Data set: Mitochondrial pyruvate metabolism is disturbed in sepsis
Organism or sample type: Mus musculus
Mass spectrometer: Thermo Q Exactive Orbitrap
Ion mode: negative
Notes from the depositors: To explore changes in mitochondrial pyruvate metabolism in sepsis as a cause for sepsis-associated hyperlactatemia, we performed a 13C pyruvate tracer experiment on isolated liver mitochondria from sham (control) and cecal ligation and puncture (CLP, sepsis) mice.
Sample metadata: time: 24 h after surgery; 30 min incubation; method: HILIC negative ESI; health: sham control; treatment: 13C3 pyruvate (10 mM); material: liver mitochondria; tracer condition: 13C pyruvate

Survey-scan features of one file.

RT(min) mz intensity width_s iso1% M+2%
8.99 250.023 6.4e5 16 - -
8.99 115.921 1.2e7 5 - -
8.99 185.076 7.0e5 7 - -
8.99 355.206 4.7e5 14 - -
9.00 89.024 1.5e7 22 4 26
9.00 174.037 1.1e7 15 - -
9.00 94.039 1.1e6 13 - -
9.01 138.074 2.1e6 12 - -
9.01 218.063 1.6e6 16 - -
9.01 237.924 6.4e5 14 - -
9.02 138.077 6.0e5 12 - -
9.03 236.970 7.9e6 6 - -
9.03 203.082 2.4e6 16 - -
9.03 171.027 1.1e6 30 - -
9.03 434.150 9.7e5 13 - -
9.03 190.032 7.0e5 15 - -
9.04 177.012 1.4e6 14 - -
9.05 235.973 1.2e7 5 - -
9.06 128.035 1.2e7 14 6 -
9.06 202.032 2.2e6 16 - -
9.06 256.040 7.2e5 16 - -
9.06 144.045 5.0e5 27 - -
9.08 228.143 5.6e5 31 - -
9.11 141.019 6.0e5 7 - -
9.13 115.921 1.5e7 10 - -
9.13 245.113 4.0e6 17 - -
9.13 113.024 2.3e6 3 - -
9.13 99.009 1.7e6 181 - -
9.14 235.973 1.3e7 3 - -
9.16 236.971 7.8e6 37 - -
9.17 204.087 5.0e5 13 - -
9.18 99.009 1.7e6 4 - -
9.18 105.047 1.2e6 3 - -
9.18 110.025 5.3e5 74 - -
9.19 235.973 1.3e7 28 - -
9.19 264.108 1.2e7 16 12 -
9.19 186.077 7.1e5 140 - -
9.20 229.011 5.7e6 17 6 -
9.20 286.090 1.4e6 14 - -
9.20 118.030 6.6e5 257 - -
9.20 345.274 5.8e5 55 - -
9.22 105.047 2.0e6 2 - -
9.24 157.012 8.2e5 47 - -
9.25 136.991 5.5e5 35 - -
9.26 105.047 3.8e6 3 - -
9.26 346.294 5.8e5 47 - -
9.27 249.054 1.7e6 14 - -
9.27 289.032 1.0e6 14 - -
9.28 401.129 3.5e6 56 - -
9.28 341.107 1.8e6 55 - -
9.28 199.058 4.9e5 31 - -
9.30 302.232 1.4e6 60 - -
9.31 105.047 8.1e6 3 - -
9.32 121.029 3.4e6 217 - -
9.32 145.062 1.1e6 62 - -
9.33 402.132 5.5e5 54 - -
9.34 185.043 4.1e6 45 - -
9.34 99.009 1.9e6 16 - -
9.34 143.991 1.1e6 44 - -
9.34 240.870 8.3e5 50 - -
9.34 136.040 8.3e5 561 - -
9.34 168.066 7.4e5 144 - -
9.34 206.967 5.9e5 53 - -
9.35 117.056 5.2e6 54 - -
9.35 188.093 1.5e6 66 - -
9.35 162.893 1.4e6 55 - -
9.35 139.038 6.7e5 44 - -
9.36 169.017 1.8e6 37 - -
9.36 158.046 5.9e5 71 - -
9.39 75.009 1.1e7 58 - -
9.39 101.024 1.0e7 82 - -
9.40 300.038 6.6e5 33 - -
9.42 105.047 1.5e7 6 - -
9.44 113.024 2.8e6 92 - -
9.46 192.031 5.1e5 18 - -
9.47 233.082 8.8e5 16 - -
9.47 222.994 6.6e5 18 - -
9.47 235.089 5.7e5 12 - -
9.48 189.056 4.7e6 18 - -
9.48 187.050 2.7e6 18 12 -
9.48 104.043 1.8e6 41 - -
9.48 217.051 9.8e5 18 - -
9.48 306.065 6.8e5 7 - -
9.48 215.044 5.7e5 18 - -
9.48 161.894 5.2e5 58 - -
9.48 237.095 4.9e5 10 - -
9.49 171.006 3.3e6 21 - -
9.49 259.021 2.4e6 29 10 -
9.49 223.992 5.5e5 15 - -
9.49 141.019 4.8e5 5 - -
9.53 164.895 5.7e5 55 - -
9.53 203.041 5.6e5 18 - -
9.54 234.975 1.2e7 5 - -
9.54 100.004 7.2e5 224 - -
9.54 147.030 6.1e5 169 - -
9.54 201.904 4.9e5 51 - -
9.55 234.134 1.4e6 56 - -
9.55 238.869 5.7e5 50 - -
9.55 426.034 4.8e5 18 - -
9.56 158.893 5.2e5 58 - -
9.57 505.269 1.8e6 21 26 -
9.57 360.121 1.4e6 16 15 -
9.57 404.052 1.2e6 16 - -
9.57 274.129 6.5e5 51 - -
9.58 328.057 1.3e7 18 10 4
9.58 272.088 1.5e6 17 - -
9.58 213.038 8.0e5 41 - -
9.58 361.994 6.8e5 17 - -
9.59 99.009 1.7e6 7 - -
9.59 362.992 1.2e6 17 - -
9.59 307.073 1.1e6 12 - -
9.59 98.025 6.0e5 100 - -
9.59 99.045 5.1e5 59 - -
9.59 406.000 4.8e5 10 - -
9.60 613.160 2.0e6 9 18 -
9.60 635.142 8.1e5 12 25 -
9.61 136.892 5.9e5 23 - -
9.61 354.059 5.4e5 17 - -
9.62 138.067 7.9e6 7 - -
9.62 122.025 5.4e6 281 - -
9.62 134.895 1.6e6 21 - -
9.62 308.079 1.6e6 16 - -
9.62 304.059 7.9e5 16 - -
9.62 338.065 5.7e5 16 - -
9.62 410.060 5.7e5 21 - -
9.62 109.029 5.3e5 74 - -
9.62 202.903 4.8e5 54 - -
9.63 234.975 1.2e7 15 - -
9.63 218.139 2.8e6 59 - -
9.63 309.074 7.7e5 16 - -
9.63 541.306 7.4e5 16 - -
9.63 86.061 6.0e5 56 - -
9.63 169.050 5.4e5 99 - -
9.64 159.894 9.5e5 58 - -
9.64 432.046 7.8e5 28 - -
9.64 197.006 6.3e5 37 - -
9.65 300.048 1.0e6 22 - -
9.66 94.030 2.4e6 271 - -
9.67 161.914 1.2e6 41 - -
9.67 156.895 8.3e5 57 - -
9.67 105.019 8.2e5 138 - -
9.68 90.019 1.4e7 7 - -
9.68 142.051 7.5e5 95 - -
9.69 171.030 1.1e6 61 - -
9.69 234.871 5.1e5 52 - -
9.70 101.024 1.2e7 29 - -
9.70 138.067 8.0e6 9 - -
9.70 119.035 7.6e6 210 5 -
9.70 169.012 2.9e6 44 6 -
9.70 99.009 1.8e6 3 - -
9.70 113.926 1.0e6 55 - -
9.70 116.921 2.3e6 60 - -
9.70 144.067 1.7e6 120 - -
9.70 160.893 9.5e5 57 - -
9.70 237.870 5.8e5 50 - -
9.70 244.093 4.8e5 13 - -
9.71 171.986 6.9e5 38 - -
9.71 101.934 6.7e5 56 - -
9.72 130.944 9.0e6 61 - -
9.72 100.934 5.9e6 60 - -
9.72 172.958 1.1e6 50 - -
9.72 117.919 5.7e5 51 - -
9.73 288.119 2.5e6 14 - -
9.73 131.944 1.1e6 59 17 -
9.73 214.181 7.3e5 36 - -
9.73 128.950 5.0e5 44 - -
9.75 161.045 5.3e6 206 - -
9.75 94.981 5.2e6 17 - -
9.75 131.035 4.0e6 102 - -
9.75 145.051 2.9e6 85 - -
9.75 99.926 2.2e6 65 - -
9.75 132.923 2.1e6 59 - -
9.75 192.988 1.7e6 12 - -
9.75 108.996 1.3e6 16 - -
9.75 142.048 6.5e5 9 - -
9.75 102.028 5.1e5 58 - -
9.77 89.015 1.7e6 3 - -
9.78 220.983 5.2e5 13 - -
9.79 352.156 7.9e5 23 - -
9.80 265.118 1.2e6 19 - -
9.80 160.061 7.4e5 52 - -
9.80 204.903 7.1e5 55 - -
9.80 170.043 6.0e5 11 - -
9.81 105.038 4.6e6 14 - -
9.81 133.051 2.9e6 62 - -
9.81 103.031 2.8e6 14 - -
9.81 174.996 2.4e6 10 - -
9.81 151.071 2.0e6 15 - -
9.81 99.009 1.8e6 60 - -
9.81 147.057 1.7e6 16 - -
9.81 188.017 7.0e5 11 - -
9.83 200.016 4.2e6 9 - -
9.83 216.048 1.6e6 9 - -
9.83 149.064 1.5e6 16 - -
9.83 377.227 4.9e5 10 - -
9.84 172.022 1.0e7 10 2 -
9.84 223.993 2.7e6 9 - -
9.84 209.977 1.2e6 42 - -
9.84 173.052 8.1e5 8 - -
9.84 254.024 7.5e5 9 - -
9.84 352.206 7.1e5 10 - -
9.85 265.980 1.4e6 11 - -
9.85 150.067 1.3e6 15 - -
9.85 147.977 8.3e5 13 - -
9.86 266.978 1.0e6 11 - -
9.86 349.231 7.6e5 11 - -
9.86 285.029 7.3e5 9 - -
9.87 432.134 2.5e6 13 13 -
9.87 186.006 1.9e6 11 - -
9.88 267.975 5.9e5 11 - -
9.89 365.154 6.4e5 11 - -
9.91 202.011 2.5e6 13 - -
9.91 316.033 2.0e6 10 - -
9.91 187.995 1.8e6 15 - -
9.91 249.144 4.7e5 13 - -
9.92 432.269 7.0e5 10 - -
9.92 298.980 5.5e5 11 - -
9.93 297.982 8.5e5 13 - -
9.93 364.241 6.2e5 17 - -
9.94 219.000 8.7e5 50 - -
9.94 130.051 8.6e5 48 - -
9.94 115.921 9.5e6 19 - -
9.94 380.237 7.2e6 17 13 -
9.94 101.024 6.0e6 3 - -
9.94 89.025 4.5e6 4 12 -
9.94 202.023 2.4e6 52 - -
9.94 296.984 1.3e6 12 - -
9.94 327.989 1.0e6 21 - -
9.94 265.139 7.5e5 15 - -
9.94 205.031 5.3e5 52 - -
9.94 329.984 4.8e5 17 - -
9.96 89.016 1.4e7 3 - -
9.96 328.987 1.1e6 29 - -
9.99 212.075 5.1e6 7 12 -
10.01 162.020 8.7e5 268 - -
10.02 101.024 4.8e6 5 - -
10.06 161.045 4.9e6 10 - -
10.06 131.035 3.1e6 5 - -
10.09 101.024 4.7e6 6 - -
10.09 89.025 4.1e6 7 - -
10.12 212.075 5.3e6 3 11 -
10.15 89.770 5.1e5 14 - -
10.16 131.035 3.7e6 8 - -
10.16 145.051 2.9e6 4 - -
10.16 138.067 2.2e6 4 - -
10.16 189.944 1.3e6 27 - -
10.16 295.992 5.4e5 30 - -
10.16 90.268 4.7e5 6 - -
10.17 212.075 5.3e6 4 9 -
10.17 90.010 1.6e6 5 - -
10.17 90.028 1.4e6 5 - -
10.19 187.995 1.1e6 41 - -
10.19 184.007 4.9e5 90 - -
10.19 147.030 4.7e5 9 - -
10.21 239.047 6.1e5 18 - -
10.22 212.075 6.0e6 7 - -
10.23 107.026 9.3e5 26 - -
10.24 259.021 1.0e6 13 - -
10.25 221.970 7.5e5 22 - -
10.27 199.055 1.2e7 23 - -
10.27 181.045 9.2e6 24 - -
10.27 217.065 6.1e6 19 - -
10.27 131.035 3.3e6 5 - -
10.27 145.051 2.8e6 6 - -
10.27 231.081 2.4e6 25 - -
10.27 221.037 1.4e6 22 - -
10.27 273.037 8.3e5 17 - -
10.27 198.052 7.4e5 21 - -
10.28 398.248 8.5e5 26 - -
10.28 310.008 4.8e5 5 - -
10.30 101.024 4.4e6 6 - -
10.30 213.078 5.4e5 6 - -
10.32 252.071 6.9e5 29 - -
10.33 75.009 7.5e6 19 - -
10.33 122.045 5.7e6 30 - -
10.33 270.081 9.1e5 36 - -
10.33 180.041 5.4e5 25 - -
10.33 176.941 4.9e5 23 - -
10.34 138.067 1.3e7 8 - -
10.34 131.035 4.3e6 4 - -
10.34 133.051 3.9e6 131 - -
10.34 662.101 1.7e6 13 - -
10.34 144.006 8.2e5 25 - -
10.34 137.024 7.5e5 239 - -
10.34 207.954 5.3e5 19 - -
10.34 89.771 5.4e5 20 - -
10.35 753.126 5.8e5 11 - -
10.37 663.105 4.7e5 11 - -
10.38 212.075 6.0e6 11 8 -
10.39 131.035 3.5e6 4 - -
10.39 169.062 9.6e5 138 - -
10.41 87.045 1.8e6 3 - -
10.43 213.078 5.0e5 3 - -
10.44 131.035 3.0e6 3 - -
10.48 90.028 9.7e5 10 - -
10.48 213.078 5.7e5 3 - -
10.49 146.966 1.7e6 17 - -
10.49 137.064 1.0e6 17 - -
10.50 404.103 5.7e5 50 - -
10.51 108.029 1.3e7 6 - -
10.52 340.116 7.7e5 15 - -
10.57 368.147 1.1e6 11 15 -
10.57 296.984 6.9e5 17 - -
10.58 316.033 2.0e6 14 - -
10.58 277.121 7.6e5 13 17 31
10.58 249.144 5.3e5 24 - -
10.58 364.241 5.0e5 17 - -
10.60 87.009 1.3e7 7 - -
10.61 229.011 1.9e6 26 6 -
10.61 265.980 6.7e5 17 - -
10.62 265.139 9.6e5 18 - -
10.64 101.024 7.5e6 21 - -
10.64 432.134 1.8e6 19 16 -
10.65 186.006 1.8e6 18 - -
10.66 352.206 5.8e5 21 - -
10.66 349.159 5.2e5 20 - -
10.67 349.231 5.1e5 18 - -
10.68 115.921 1.5e7 4 - -
10.68 116.928 1.5e7 3 - -
10.69 141.017 1.5e7 5 - -
10.70 285.029 8.0e5 13 - -
10.73 188.017 5.4e5 21 - -
10.74 101.024 9.7e6 6 - -
10.74 254.024 7.0e5 31 - -
10.75 172.022 1.0e7 31 2 -
10.75 200.017 5.7e6 32 4 -
10.75 174.996 3.2e6 43 - -
10.75 99.009 1.6e6 4 - -
10.75 216.048 1.5e6 22 - -
10.77 204.904 5.1e5 70 - -
10.78 235.973 1.7e6 43 - -
10.78 161.914 1.1e6 55 - -
10.78 159.894 8.0e5 146 - -
10.78 170.043 5.3e5 23 - -
10.80 96.970 5.2e6 88 - -
10.80 234.975 2.7e6 50 - -
10.80 78.959 1.1e6 67 - -
10.80 201.025 9.5e5 58 - -
10.80 146.046 8.6e5 85 - -
10.81 318.227 1.3e6 77 - -
10.82 341.107 8.5e5 78 - -
10.82 145.062 8.2e5 97 - -
10.87 89.024 6.2e6 122 - -
10.87 72.993 1.1e6 104 - -
10.90 101.024 1.2e7 10 - -
10.92 162.893 1.1e6 163 - -
10.92 236.971 1.0e6 43 - -
10.92 143.991 9.7e5 50 - -
10.92 171.986 9.4e5 35 - -
10.92 115.920 5.6e5 4 - -
10.93 151.071 3.5e6 18 - -
10.93 150.067 1.5e6 19 - -
10.93 160.893 7.7e5 146 - -
10.93 156.895 6.5e5 163 - -
10.93 133.060 4.8e5 16 - -
10.98 148.061 1.6e6 18 - -
10.98 149.064 1.6e6 18 - -
10.98 208.064 8.7e5 74 - -
11.03 185.043 1.8e6 72 - -
11.03 136.061 7.4e5 16 - -
11.07 89.043 1.8e6 17 - -
11.07 401.129 1.7e6 83 - -
11.07 197.006 1.2e6 38 - -
11.07 205.071 1.2e6 87 - -
11.07 90.020 6.7e5 10 - -
11.07 147.030 5.4e5 46 - -
11.08 101.024 1.4e7 14 - -
11.08 75.009 9.5e6 88 - -
11.08 136.052 1.6e6 16 - -
11.08 182.996 5.1e5 47 - -
11.08 141.019 4.8e5 8 - -
11.09 91.059 1.1e6 17 - -
11.11 169.012 3.8e6 58 - -
11.13 169.050 4.8e5 4 - -
11.14 405.030 5.2e5 19 - -
11.16 155.035 5.8e5 39 - -
11.17 86.061 6.3e5 102 - -
11.18 324.030 2.5e6 20 - -
11.27 234.134 1.6e6 109 - -
11.27 193.082 6.9e5 110 - -
11.28 101.024 1.5e7 5 - -
11.28 176.909 5.0e5 309 - -
11.28 245.113 1.8e6 23 11 -
11.28 300.126 6.4e5 82 - -
11.30 118.927 7.7e5 136 - -
11.31 205.091 1.2e6 36 - -
11.31 90.020 5.1e5 22 - -
11.32 171.030 5.1e5 86 - -
11.32 126.905 5.0e5 17 - -
11.34 302.232 1.0e6 144 - -
11.36 88.004 6.3e5 89 - -
11.36 240.870 5.0e5 104 - -
11.38 188.093 2.1e6 135 - -
11.42 204.087 1.5e7 38 - -
11.42 194.095 6.5e5 65 - -
11.44 142.020 1.2e6 130 - -
11.47 347.038 1.5e6 18 12 -
11.48 117.929 2.9e6 142 - -
11.48 362.049 1.3e6 18 - -
11.54 127.001 1.8e6 133 - -
